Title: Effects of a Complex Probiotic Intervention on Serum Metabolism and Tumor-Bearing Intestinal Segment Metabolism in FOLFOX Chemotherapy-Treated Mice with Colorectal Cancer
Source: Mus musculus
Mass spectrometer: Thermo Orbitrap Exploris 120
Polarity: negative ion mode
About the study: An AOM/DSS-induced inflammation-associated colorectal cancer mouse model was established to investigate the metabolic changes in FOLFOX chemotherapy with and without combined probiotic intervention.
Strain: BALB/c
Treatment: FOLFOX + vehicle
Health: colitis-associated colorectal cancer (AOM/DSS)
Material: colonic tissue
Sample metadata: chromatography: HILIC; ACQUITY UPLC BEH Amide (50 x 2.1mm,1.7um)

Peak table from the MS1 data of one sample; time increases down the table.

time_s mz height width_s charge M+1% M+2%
82 137.035 9.2e5 5 - - -
82 224.067 5.7e5 21 - - -
82 782.210 4.7e5 5 1 36 83
82 276.028 3.7e5 15 - - -
82 315.001 3.4e5 7 - - -
82 766.236 2.6e5 5 - - -
82 293.116 2.5e5 3 - - -
82 724.253 2.1e5 3 - - -
82 192.989 2.1e5 13 - - -
82 82.954 2.0e5 28 - - -
82 610.202 1.9e5 3 - - -
82 798.185 1.9e5 4 - - -
82 251.015 1.5e5 25 - - -
82 155.865 1.4e5 42 - - -
82 788.522 1.2e5 7 - - -
82 137.986 9.7e5 17 - - -
82 515.245 7.9e5 5 - - -
82 650.320 6.1e5 4 1 38 -
82 758.350 5.1e5 4 1 56 -
82 128.572 4.9e5 5 - - -
82 199.037 3.5e5 5 - - -
82 98.019 2.9e5 8 - - -
82 696.327 2.9e5 3 - - -
82 578.244 2.5e5 3 - - -
82 179.038 2.4e5 6 - - -
82 742.537 2.3e5 17 - - -
82 768.235 2.2e5 6 - - -
82 790.536 2.1e5 11 - - -
82 608.204 2.0e5 3 - - -
82 662.147 2.0e5 3 - - -
82 413.055 1.9e5 8 - - -
82 871.579 1.8e5 7 - - -
82 90.027 1.4e5 9 - - -
82 179.988 1.3e5 13 - - -
82 664.143 1.3e5 3 - - -
82 480.278 1.2e5 5 - - -
83 704.293 1.3e6 3 1 33 -
83 206.081 1.1e6 3 - - -
83 112.985 1.0e6 35 - - -
83 1074.630 8.4e5 3 1 62 -
83 288.618 8.0e5 5 2 36 -
83 135.894 7.3e5 12 - - -
83 137.024 5.6e5 7 - - -
83 614.206 5.3e5 4 - - -
83 116.972 4.8e5 23 - - -
83 706.306 4.7e5 3 - - -
83 75.008 4.3e5 42 - - -
83 673.191 3.9e5 4 - - -
83 638.264 3.8e5 3 - - -
83 646.175 3.3e5 5 - - -
83 648.172 3.0e5 4 - - -
83 815.326 2.6e5 5 - - -
83 612.257 2.6e5 3 - - -
83 653.276 2.6e5 3 - - -
83 630.200 1.9e5 5 - - -
83 632.196 1.9e5 4 - - -
83 292.012 1.8e5 4 - - -
84 295.608 9.3e5 4 2 28 -
84 1027.556 9.2e5 3 1 72 -
84 596.285 5.3e5 4 - - -
84 529.275 4.6e5 8 1 49 -
84 1049.539 2.6e5 4 - - -
84 193.071 2.4e5 5 - - -
84 438.194 1.9e5 5 - - -
84 79.957 1.0e6 36 - - -
84 115.003 4.4e5 34 - - -
84 189.112 3.0e5 4 - - -
84 577.371 2.7e5 7 - - -
84 843.547 2.6e5 10 - - -
84 1065.513 1.8e5 3 - - -
84 591.266 1.4e5 4 - - -
84 156.066 1.3e5 13 - - -
84 205.035 1.2e5 6 - - -
85 190.035 1.1e6 32 - - -
85 195.032 7.2e5 11 - - -
85 570.225 6.5e5 4 1 29 -
85 251.077 5.9e5 6 - - -
85 586.199 5.2e5 6 1 26 -
85 154.036 4.7e5 29 - - -
85 471.240 3.9e5 7 - - -
85 156.004 3.6e5 36 - - -
85 183.015 3.3e5 15 - - -
85 597.243 2.1e5 3 - - -
85 477.280 1.9e5 20 - - -
85 613.218 1.6e5 3 - - -
85 137.010 1.5e5 32 - - -
85 176.972 1.2e5 3 - - -
86 215.072 9.5e5 4 - - -
86 506.286 4.1e5 9 - - -
86 295.066 3.3e5 5 - - -
86 160.998 3.1e5 5 - - -
86 294.082 2.6e5 6 - - -
86 214.076 2.5e5 3 - - -
86 153.868 1.8e5 25 - - -
86 840.574 1.8e5 16 - - -
86 211.946 1.7e5 12 - - -
86 132.946 1.6e5 23 - - -
86 848.583 1.2e5 9 - - -
86 165.019 5.5e5 9 - - -
86 185.042 3.6e5 7 - - -
